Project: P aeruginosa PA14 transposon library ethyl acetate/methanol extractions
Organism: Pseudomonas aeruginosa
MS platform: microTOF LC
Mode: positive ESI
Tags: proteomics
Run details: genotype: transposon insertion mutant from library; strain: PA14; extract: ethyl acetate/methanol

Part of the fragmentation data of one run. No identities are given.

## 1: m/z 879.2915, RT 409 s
471.1070;100
473.1038;48
172.1163;28
472.1094;21
474.1034;8
116.0539;5
286.0362;5
173.1182;3
475.0966;3
288.0362;2
268.0272;2

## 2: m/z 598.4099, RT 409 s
598.4044;100
596.2996;23
397.7659;10
226.9428;9
468.2939;9
158.9674;8
381.7206;8
298.2356;8
283.1293;8
315.2041;8
271.1904;7
312.1894;7
562.8750;7
216.1216;6
228.8524;5
286.1838;5

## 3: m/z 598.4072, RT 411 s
596.2964;100
598.4020;43
497.2807;6
498.2870;3
441.2178;3

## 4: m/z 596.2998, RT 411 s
596.2951;100
497.2863;7
441.2120;2
116.0153;2
376.9161;1
268.0921;1
306.9517;1
165.1592;1
411.2409;1
537.3396;1
229.1613;1
261.2577;1
281.1165;1
314.2129;1
344.1696;1
340.3014;1
356.3624;1
283.0866;1

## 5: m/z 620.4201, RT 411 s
620.4196;100
291.1120;12
188.0983;11
314.0962;9
341.2311;8
390.2877;8
158.9675;7
293.2041;7
361.1318;7
350.6930;7
116.0084;7
454.1929;7
220.1798;7
618.1480;7
365.2746;6
423.6664;6
177.1162;6
242.9900;6

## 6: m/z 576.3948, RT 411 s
576.3915;100
116.0171;30
543.2623;28
537.3131;23
347.1753;17
445.2039;12
446.1964;10
538.3178;10
544.2685;10
299.0551;9
361.1481;9
487.2073;7
259.1604;7
403.2427;6
439.7723;6
341.0898;6
533.3242;6
235.0527;6

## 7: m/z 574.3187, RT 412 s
347.1729;100
543.2662;100
116.0209;78
445.1965;77
403.2376;64
533.3273;59
348.1871;51
361.1371;49
389.1378;47
368.1427;46
242.9927;40
447.0074;37
375.0831;35
417.1879;33
147.1166;31
447.2096;29
264.1715;26
432.1502;26

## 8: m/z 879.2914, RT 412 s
471.1065;100
473.1052;56
172.1164;31
472.1037;21
474.1167;13
116.0560;13
128.1440;8
596.2948;5
483.2975;4
208.0777;4
173.1206;3
475.1078;3
597.3047;3
286.0417;3
243.1391;3
437.2759;3
158.9595;3
301.2157;3

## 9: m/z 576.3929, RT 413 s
576.3877;100
543.2715;6
116.0158;5
347.2044;5
537.3029;5
203.1093;4
446.2024;4
445.2158;3
188.0980;3
291.1139;3
227.9561;3
226.9495;3
487.2005;3
389.1292;2
544.2714;2
306.0841;2
361.1392;2
308.1026;2

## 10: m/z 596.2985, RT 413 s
596.2923;100
497.2726;15
563.6914;3
591.5275;3
177.1074;3
385.2657;3
341.2304;3
368.3996;3
211.0532;3
538.7433;3
107.0760;2
228.1391;2
498.2568;2
352.0785;2
269.2306;2
70.9573;2
509.3409;2
559.0394;2

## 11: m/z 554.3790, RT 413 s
554.3755;100
552.3372;7
230.9303;6
313.1811;6
509.3552;6
356.1331;5
226.9467;4
419.2160;4
525.2750;4
551.3488;4
552.1934;3

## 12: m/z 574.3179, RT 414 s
417.8336;100
291.1114;96
543.2844;75
84.0783;68
571.4215;64
347.1794;57
116.0219;55
397.1682;48
371.1578;46
417.1823;45
444.3150;39
445.2024;39
533.3339;39
574.3262;39
545.2437;38
433.1391;36
487.2146;36
522.5318;36

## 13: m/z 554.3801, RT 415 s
554.3763;100
166.0865;2
551.3398;2
204.1105;2
270.1841;2
333.2270;2
494.0504;2
313.1883;1
83.0820;1
245.1515;1
331.0837;1
89.0601;1
377.2137;1
394.1389;1
485.4308;1
535.4210;1
481.2962;1
141.0947;1

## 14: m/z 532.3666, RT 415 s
532.3619;100
89.0601;4
166.0947;4
260.1670;3
329.2438;3
145.1058;3
173.0760;3
530.4296;3
330.2288;3
375.1982;3
200.1048;3
248.1751;3
126.0633;2
489.2868;2
286.0551;2
418.3303;2
529.4635;2
140.9736;2

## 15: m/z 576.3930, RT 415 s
576.3908;100
537.3192;14
347.1742;13
543.2729;13
249.0999;7
446.1997;7
445.1860;7
487.2061;6
122.0941;6
348.1983;6
406.2280;6
111.1178;6
309.1899;6
539.3348;6
431.2453;5
513.3788;5
545.2603;5
573.4306;5

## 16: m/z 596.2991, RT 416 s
596.2969;100
497.2881;6
420.8636;4
172.1296;4
287.1018;3
445.2441;3
420.2230;3
553.3286;3
578.5007;3
263.1160;3
116.0154;3
270.1736;3
564.3290;3
309.1227;3
433.1803;3
532.6956;3
537.2960;3
413.1959;2

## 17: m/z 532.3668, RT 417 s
532.3621;100
223.1405;10
276.1466;8
177.1074;7
329.2785;7
529.4258;7
186.0838;6
491.3885;5
191.1088;5
283.2577;5
285.1492;5
221.1642;5
243.1287;5
498.3799;4
530.4264;4
423.2982;4

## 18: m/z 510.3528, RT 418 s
172.1141;100
315.2037;49
286.1924;48
414.2059;44
493.7513;42
467.3266;41
471.1118;41
247.1310;38
508.3774;37
258.1624;34
396.3809;34
116.0563;31
275.2046;31
312.3018;30
469.0938;28
469.3375;28
331.2131;27
451.3488;24

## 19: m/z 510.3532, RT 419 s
510.3475;100
172.1237;14
286.0318;11
471.1100;10
165.0111;9
192.1407;8
397.4086;8
508.3713;8
409.3023;8
122.1075;7
440.3721;7
222.1602;7
491.2743;7
169.0977;7
173.1253;6
507.3705;6
260.1860;6
321.1500;5

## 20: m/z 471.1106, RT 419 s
172.1164;100
116.0529;29
173.1249;14
469.3654;13
446.3183;11
261.1844;10
427.2993;9
336.1731;8
429.3204;8
102.0955;7
368.3543;6
311.2991;6
395.3145;6
193.1583;5
271.2314;5
288.0354;5
447.3020;5
245.1501;5

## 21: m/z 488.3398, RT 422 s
488.3372;100
245.1503;14
144.0779;11
362.2216;11
200.0768;10
249.2798;10
335.2389;10
363.2050;10
418.2630;9
395.2894;9
402.2527;9
449.3056;9
233.1147;8
122.0935;8
447.2784;8
361.1935;7
448.2777;7
205.0851;7

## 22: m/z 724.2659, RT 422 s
683.2347;100
684.2350;63
685.2247;57
722.3552;18
667.1963;16
721.3487;16
686.2350;13
333.0379;10
399.0778;9
668.1973;9
401.0843;9
335.0244;8
415.1132;8
703.2531;7
423.1401;7
549.2141;7
688.2265;7
102.1342;7

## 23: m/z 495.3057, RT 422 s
495.3004;100
452.3048;6
123.0957;5
457.3623;4
471.3047;4
427.2545;4
257.1208;4
451.3080;4
493.3211;3
393.3020;3
441.2156;3
453.2814;3

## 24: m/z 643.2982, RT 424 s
643.2924;100
217.1135;18
288.2191;16
603.5265;14
371.1580;14
90.9770;12
263.0844;12
229.0549;12
286.1837;11
309.1219;11
640.5355;11
142.9404;10
368.3632;10
413.2596;10
488.3271;10
375.1726;9
393.3536;9
272.2096;9

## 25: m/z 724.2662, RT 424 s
683.2342;100
684.2372;46
685.2319;39
667.2008;12
686.2351;9
399.0738;8
415.1098;7
669.1902;5
627.1600;5
333.0356;4
721.3489;4
479.0471;4
668.2153;3
381.0669;3
549.2026;3
416.1156;3
359.0479;3
433.1185;3

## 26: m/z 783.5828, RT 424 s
393.2972;100
413.2668;70
414.2722;23
394.2969;13
226.9564;5
301.1368;4
281.1610;4
277.1329;3
288.2039;3
262.1752;3
270.2568;3
391.1331;3
534.8592;3
644.3326;3
708.4598;3
188.9909;3
396.3177;3
171.0102;2

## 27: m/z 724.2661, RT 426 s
683.2355;100
684.2410;55
685.2291;53
686.2204;17
669.1960;13
667.1962;11
359.0446;10
687.2116;8
668.2150;8
415.1038;7
627.1877;7
349.0622;7
361.0502;6
361.3269;5
286.1713;5
399.0852;5
223.0236;5
389.3325;5

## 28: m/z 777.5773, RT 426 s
777.5738;100
393.2940;5
397.3100;5
443.3471;5
288.1992;5
442.3393;4
177.1168;4
312.7678;4
287.1832;4
196.0857;3
439.3218;3
263.2407;3
441.3378;3
286.1789;3
505.2658;3
413.3162;3
398.2127;2
435.3067;2

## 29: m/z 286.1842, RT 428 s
286.1844;100
186.0544;67
175.0639;64
187.0598;33
159.0643;32
188.0725;32
201.0786;19
184.0759;12
175.1369;12
185.0804;12
278.7918;9
133.0502;9
200.0779;8
198.0901;8
154.0632;8
162.0611;8
176.0661;7
202.0938;7

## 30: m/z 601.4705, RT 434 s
601.4676;100
288.1763;16
599.4526;11
524.3835;10
548.0003;10
598.8986;10
599.2803;9
173.0752;8
175.1191;8
370.2736;8
471.2911;7
598.4121;7
533.4291;7
551.4828;7
305.1441;7

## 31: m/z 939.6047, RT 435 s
939.5967;100
937.5921;16
425.3600;6
477.3165;5
415.1625;5
803.4798;5
219.1724;4
637.3920;4
309.1325;4
513.3766;4
662.4081;3
451.3430;3
583.3688;3
220.1696;3
527.3071;3
226.9560;3
528.3370;3
629.3384;3

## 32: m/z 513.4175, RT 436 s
513.4133;100
172.1181;18
511.4173;7
472.3700;5
90.9766;5
472.1206;4
288.1918;4
249.1686;4
226.9458;4
116.0558;3
458.3435;3
510.4041;3
175.0681;3
260.1596;3
471.1107;3
286.0385;3
495.4366;3
255.9257;3

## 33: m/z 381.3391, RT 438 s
126.0416;100
319.3260;98
160.9979;90
165.0527;83
284.2998;50

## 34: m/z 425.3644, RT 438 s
425.3605;100
423.3251;97
407.2941;10
202.1114;5
241.1946;4
315.0458;4
349.2498;3
361.3740;2
391.2650;2
233.1835;2
352.2345;2
309.2006;2
373.2738;2
408.4145;2

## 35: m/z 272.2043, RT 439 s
272.2024;100
159.0693;58
270.1866;45
184.0756;42
172.0753;17
185.0870;15
186.0872;10
168.0803;9
256.1106;6
173.0802;6
160.0741;5
199.1048;4
214.1207;4
270.0082;4
147.0661;4
198.0896;4
144.0554;4

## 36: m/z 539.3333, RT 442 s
497.2781;100
498.2805;20
441.2141;15
539.3281;8
499.2862;5
442.2124;4

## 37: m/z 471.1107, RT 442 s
172.1163;100
469.3818;23
116.0513;19
128.1467;12
431.3220;9
288.0267;8
286.0305;8
173.1106;8
160.0939;6
397.1541;6
136.9972;5
134.9827;5
311.2989;5
117.0569;5
193.2024;4
263.1971;4
299.1818;4
428.3423;4

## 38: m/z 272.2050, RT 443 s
184.0730;100
270.1844;99
172.0783;61
159.0692;58
186.0905;53
173.0832;31
185.0847;31
145.0470;18
146.0509;18
118.0629;18
169.0810;18
168.0795;17
158.0597;16
200.1035;16
248.0329;15
229.1408;14
189.1918;14
187.1107;12

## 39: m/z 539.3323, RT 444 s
497.2864;100
537.3983;68
498.2820;26
441.2214;12
140.0666;8
193.1503;8
270.1943;8
144.0402;7
271.1881;7
91.0562;7
166.0124;7
368.2046;6
258.1654;6
372.2155;6
123.1174;6
499.1355;6
503.4745;6
260.1601;5

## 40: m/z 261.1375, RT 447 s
175.0651;100
147.0701;51
162.0524;34
159.0683;28
146.0668;27
189.0786;26
176.0793;25
148.0769;21

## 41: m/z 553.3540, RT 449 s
497.2804;100
498.2762;21
441.2130;17
499.2852;15
550.6212;11
442.1871;7
286.1789;6
400.9102;6
260.1700;6
551.5858;5
497.5953;5
198.0794;5

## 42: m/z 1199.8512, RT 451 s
537.3972;100
538.3986;25
685.4349;13
686.4388;5
539.3981;4

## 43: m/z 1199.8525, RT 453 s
537.4024;100
538.4021;25
685.4417;16
686.4448;7
539.4025;5

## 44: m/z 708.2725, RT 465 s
667.2349;100
669.2333;40
668.2411;28
651.2034;11
670.2277;10
433.1179;9
299.0275;7
383.0787;6
333.0476;6
652.2122;6
317.0387;6
279.1185;5
653.1993;5
685.2485;5
671.2183;4
611.1651;4
415.1042;4
667.7377;3

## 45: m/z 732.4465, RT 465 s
732.4383;100
526.2730;55
90.9766;18
286.1794;14
459.2716;12
508.2690;12
260.1649;11
287.1860;11
338.1271;11
426.1702;10
452.1928;10
173.0662;10
258.1570;10
527.2659;10
149.1018;9
158.9665;8
172.1199;8
286.0421;8

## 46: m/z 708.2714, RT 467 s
667.2392;100
669.2256;59
668.2368;27
433.1176;16
685.2568;14
333.0606;12
315.0554;12
651.2108;12
383.0886;11
317.0445;11
670.2546;8
319.0381;8
271.2061;7
260.1693;7
688.5094;6
163.1084;6
299.0276;6
371.2301;6

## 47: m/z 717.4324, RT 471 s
497.2791;100
498.2873;22
226.9567;17
158.9675;13
260.1610;11
441.2155;11
717.4248;10
272.2029;10
242.9282;10
661.3378;9
286.1841;8
538.3006;8
175.9558;8
288.1827;8
371.1094;7
499.2791;7
235.1347;6
296.2027;6

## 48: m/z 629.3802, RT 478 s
629.3762;100
627.6011;6
626.4483;5
603.5612;5
177.0915;5
211.0823;4
549.3035;4
226.9552;3
411.1522;3

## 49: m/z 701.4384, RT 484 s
701.4304;100
226.9504;15
110.9024;3
444.2611;3
343.0699;3
662.4515;2
217.0970;2
255.1826;2
568.3169;2
456.1913;2
471.1116;2
362.9318;2
240.1854;2
491.0069;2
294.9416;2
329.0702;2
257.1211;2
697.6920;2

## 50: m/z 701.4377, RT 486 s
226.9514;100
409.2747;19
90.9763;18
383.2635;17
664.4373;17
230.1543;16
312.2883;16
366.9058;15
474.3102;15
363.9324;14
589.2773;14
487.4504;12
244.9594;12
554.3278;12

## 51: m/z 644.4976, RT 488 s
608.4206;100
474.2933;17
582.8608;11
158.9751;10
186.1357;9
362.9137;9
374.1601;8
230.9881;8
389.3048;7
530.3692;7
536.4074;6
239.1391;6
243.9442;6
352.9039;6
418.2633;5
475.3392;5

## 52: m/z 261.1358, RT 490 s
175.0610;100
188.0797;53
159.0692;44
189.0706;39
172.0797;30
147.0683;27
146.0675;26

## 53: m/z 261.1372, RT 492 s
175.0628;100
188.0670;54
186.0886;50
159.0734;49
146.0606;46
147.0676;36
161.0412;36
187.0871;34
184.0737;29
130.0824;26
176.0673;24

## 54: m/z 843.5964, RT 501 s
755.5088;100
756.5139;44
243.1391;36
727.5154;29
757.5109;27
244.1406;15
758.5214;14
813.5908;14
226.9605;14
843.5903;14
702.4369;10
103.9860;10
814.6056;9
488.3304;9
188.0819;8
243.0678;7
90.9716;7
728.4974;7

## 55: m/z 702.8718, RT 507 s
226.9518;100
158.9650;20
90.9769;19
362.9244;18
430.9180;16
159.9653;7
498.8920;6
94.0918;5
303.2207;5
294.9417;5
226.0446;4
227.9449;4
228.9640;4
257.1926;4
474.0910;3
437.1814;3
174.0831;3
363.9346;3

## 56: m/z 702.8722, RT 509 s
226.9534;100
158.9640;22
362.9335;16
430.9183;12
294.9305;12
90.9769;5
227.9607;4
282.1427;3
215.1476;2
227.2130;2
368.3503;2
431.9377;2
498.8770;2
286.2048;2
